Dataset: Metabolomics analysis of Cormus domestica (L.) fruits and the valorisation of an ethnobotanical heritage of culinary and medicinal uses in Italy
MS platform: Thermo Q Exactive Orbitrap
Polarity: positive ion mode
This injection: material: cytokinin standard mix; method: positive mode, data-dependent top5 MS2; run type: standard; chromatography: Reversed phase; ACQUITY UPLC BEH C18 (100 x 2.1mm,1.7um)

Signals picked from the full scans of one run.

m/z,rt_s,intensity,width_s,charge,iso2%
101.060,96,1.2e6,391,-,-
153.054,96,8.0e5,5,-,-
160.075,96,2.5e5,232,-,-
161.044,96,1.7e5,34,-,-
167.055,96,1.7e5,29,-,-
133.049,96,1.5e5,7,-,-
228.196,96,1.5e5,12,-,-
153.066,96,1.4e5,11,-,-
146.117,96,1.3e5,5,-,-
160.097,96,1.2e5,13,-,-
148.976,96,1.3e6,19,-,-
124.076,96,1.3e5,9,-,-
107.001,97,1.3e5,22,-,-
106.992,98,1.6e5,110,-,-
180.034,98,1.4e5,11,-,-
172.942,98,1.3e5,17,-,-
154.086,99,1.2e5,7,-,-
173.992,100,2.1e5,122,-,-
211.169,100,1.4e5,21,-,-
195.099,100,1.3e5,6,-,-
148.934,100,1.2e5,4,-,-
300.290,100,1.1e5,5,-,-
130.932,100,1.1e5,6,-,-
171.996,100,2.6e5,129,-,-
181.084,101,1.1e5,4,-,-
197.117,102,1.3e5,9,-,-
179.992,103,1.7e5,31,-,-
134.987,103,1.7e5,100,-,-
195.966,104,2.5e5,127,-,-
105.070,105,1.1e5,6,-,-
153.054,105,6.6e5,13,-,-
121.065,105,5.7e5,234,-,-
115.086,105,1.2e5,9,-,-
148.976,106,1.3e6,7,-,-
105.954,106,1.4e5,9,-,-
158.977,107,2.1e5,118,-,-
107.960,107,1.6e5,7,-,-
286.282,107,1.5e5,10,-,-
241.954,107,1.4e5,16,-,-
180.073,108,1.5e5,16,-,-
